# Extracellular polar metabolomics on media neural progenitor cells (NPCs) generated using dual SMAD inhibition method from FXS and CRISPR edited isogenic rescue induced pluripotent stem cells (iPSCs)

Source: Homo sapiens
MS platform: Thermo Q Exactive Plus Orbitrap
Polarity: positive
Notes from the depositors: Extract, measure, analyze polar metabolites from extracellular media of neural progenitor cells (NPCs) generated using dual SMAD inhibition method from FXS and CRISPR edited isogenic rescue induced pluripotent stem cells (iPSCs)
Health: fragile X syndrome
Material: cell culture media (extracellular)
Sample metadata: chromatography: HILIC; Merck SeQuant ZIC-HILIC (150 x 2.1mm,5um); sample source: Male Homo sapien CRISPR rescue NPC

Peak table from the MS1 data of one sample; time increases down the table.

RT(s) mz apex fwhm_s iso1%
127 121.101 9.5e4 17 -
127 111.081 8.9e4 14 -
129 465.285 2.5e5 12 41
129 445.288 1.4e5 10 -
129 401.261 1.4e5 14 -
129 190.126 7.8e4 10 -
129 665.419 7.1e4 12 -
130 443.272 3.5e5 12 40
130 421.259 3.4e5 13 38
130 586.697 1.8e5 14 -
130 824.484 1.7e5 10 -
130 740.461 1.7e5 14 -
130 487.298 1.6e5 13 -
130 423.274 1.5e5 20 -
130 97.065 1.4e5 25 -
130 379.248 1.3e5 13 -
130 109.101 1.0e5 30 -
130 784.487 9.8e4 24 -
130 300.290 9.5e4 9 -
130 115.076 8.9e4 17 -
131 652.411 4.0e5 16 38
131 736.432 3.9e5 10 36
131 123.081 3.2e5 20 -
131 399.246 2.6e5 12 34
131 804.486 2.6e5 13 31
131 780.457 2.2e5 12 43
131 826.498 2.1e5 14 -
131 467.301 1.1e5 29 -
131 390.732 1.0e5 7 -
131 169.086 1.0e5 13 -
131 621.392 9.6e4 27 -
131 615.713 9.5e4 13 -
131 101.060 8.9e4 13 -
131 368.719 8.5e4 6 -
131 170.096 6.6e4 19 -
133 542.336 3.4e5 13 75
133 527.660 3.0e5 13 92
133 557.011 2.8e5 14 118
133 200.164 2.7e5 10 -
133 696.436 2.6e5 16 41
133 512.985 2.3e5 10 86
133 377.233 1.4e5 12 -
133 498.310 1.4e5 14 99
133 271.178 1.0e5 7 -
133 228.196 1.0e5 19 -
133 95.086 9.6e4 23 -
133 870.526 9.6e4 14 -
133 329.157 6.5e4 6 -
134 782.472 3.8e5 14 76
134 258.242 2.9e5 10 -
134 586.362 2.0e5 14 -
134 360.201 1.6e5 7 -
136 540.330 3.8e5 13 75
136 230.248 2.8e5 10 -
136 804.987 2.0e5 13 -
136 571.686 2.0e5 16 131
136 496.303 1.7e5 10 57
136 601.037 1.4e5 12 113
136 183.101 8.2e4 6 -
136 834.238 7.5e4 20 -
137 518.317 3.5e5 32 55
137 244.190 2.5e5 9 -
137 304.248 2.3e5 12 -
137 245.101 1.9e5 9 -
137 827.002 1.4e5 14 -
137 274.274 9.1e4 7 -
137 301.285 9.0e4 7 -
139 223.119 4.3e5 10 -
139 472.275 3.4e5 12 25
139 197.165 3.0e5 10 -
139 165.031 2.5e5 6 -
139 224.074 1.8e5 6 -
139 152.107 9.9e4 10 -
139 417.154 9.0e4 6 -
139 265.111 8.9e4 10 -
139 169.072 8.0e4 19 -
140 428.248 1.8e5 23 -
140 240.232 1.2e5 7 -
140 371.227 1.2e5 44 -
140 156.138 9.1e4 13 -
141 120.081 6.6e4 12 -
143 142.086 1.5e5 11 -
143 212.164 9.6e4 6 -
143 313.175 7.2e4 13 -
143 335.130 6.2e4 17 -
144 221.170 3.8e5 11 24
144 306.263 3.0e5 9 -
144 215.978 1.1e5 6 -
144 128.107 8.2e4 9 -
144 122.077 5.7e4 9 -
146 116.071 4.3e5 188 -
146 256.175 2.9e5 9 -
146 192.159 2.0e5 7 -
146 229.154 1.3e5 6 -
146 186.112 1.2e5 36 -
146 174.112 1.0e5 9 -
146 112.076 9.3e4 9 -
147 446.259 2.1e5 56 -
147 687.432 1.0e5 29 -
147 569.350 9.8e4 9 -
147 637.383 7.7e4 7 -
149 114.098 3.1e5 10 -
149 414.233 2.4e5 33 -
149 133.086 2.0e5 46 -
149 500.379 1.2e5 17 -
149 525.324 1.2e5 16 -
149 599.379 1.0e5 13 -
149 701.335 1.0e5 33 -
149 549.330 9.9e4 31 -
149 488.306 9.3e4 40 -
149 222.112 8.6e4 36 -
149 532.333 8.2e4 14 -
149 158.117 6.4e4 17 -
150 161.165 2.3e5 75 -
150 444.243 2.1e5 19 -
150 488.270 1.9e5 31 -
150 534.311 1.5e5 44 -
150 333.151 1.4e5 34 -
150 296.135 1.4e5 16 -
150 126.091 1.0e5 37 -
150 94.065 9.4e4 24 -
150 115.050 7.8e4 10 -
150 261.121 7.6e4 16 -
151 192.138 3.1e5 33 -
151 144.048 3.1e5 13 -
151 219.996 2.4e5 10 -
151 437.177 2.3e5 33 -
151 430.227 1.9e5 13 -
151 569.256 1.8e5 19 -
151 525.230 1.8e5 42 -
151 502.285 1.6e5 23 -
151 532.296 1.5e5 20 -
151 498.363 1.5e5 30 -
151 356.227 1.4e5 16 -
151 312.201 1.4e5 33 -
151 386.201 1.4e5 50 -
151 556.405 1.3e5 34 -
151 555.353 1.3e5 13 -
151 481.298 1.2e5 7 -
151 533.340 1.1e5 39 -
151 614.446 1.1e5 36 -
153 284.170 4.3e5 64 -
153 548.327 4.2e5 30 -
153 474.290 4.0e5 42 20
153 370.206 3.7e5 20 -
153 327.201 3.7e5 60 -
153 326.180 3.4e5 27 -
153 356.191 3.3e5 27 -
153 592.353 3.1e5 24 41
153 217.999 3.0e5 11 -
153 636.378 2.7e5 20 -
153 481.204 2.5e5 34 -
153 400.217 2.5e5 20 -
153 458.259 2.2e5 27 -
153 349.125 2.2e5 59 -
153 680.404 2.2e5 14 -
153 311.169 2.2e5 31 -
153 440.321 2.0e5 49 -
153 282.154 1.9e5 52 -
153 613.282 1.9e5 23 -
153 345.231 1.8e5 42 -
153 312.165 1.8e5 10 -
153 382.279 1.7e5 52 -
153 289.125 1.6e5 56 -
153 576.321 1.6e5 16 -
153 717.366 1.5e5 34 -
153 444.280 1.4e5 34 -
153 547.337 1.4e5 9 -
153 724.431 1.4e5 32 -
153 546.311 1.4e5 36 -
153 442.337 1.3e5 43 -
153 177.112 1.2e5 44 -
153 384.222 1.2e5 52 -
153 657.308 1.2e5 34 -
153 539.246 1.2e5 37 -
153 511.327 1.2e5 42 -
153 518.280 1.2e5 20 -
153 495.220 1.1e5 57 -
153 577.366 1.1e5 46 -
153 400.254 1.1e5 40 -
153 578.337 1.1e5 54 -
153 355.195 9.6e4 23 -
153 391.136 9.6e4 16 -
153 613.377 9.2e4 14 -
153 479.188 9.1e4 13 -
153 576.358 8.5e4 13 -
153 590.337 7.8e4 26 -
153 119.085 6.5e4 10 -
154 267.144 3.4e5 39 -
154 212.118 3.1e5 115 -
154 97.065 2.5e5 13 -
154 393.151 2.5e5 36 -
154 204.138 2.0e5 21 -
154 342.175 1.6e5 50 -
154 79.055 1.4e5 14 -
154 445.287 1.3e5 11 -
154 272.185 1.2e5 19 -
154 236.035 1.2e5 24 -
154 474.254 1.1e5 30 -
154 832.239 1.1e5 70 82
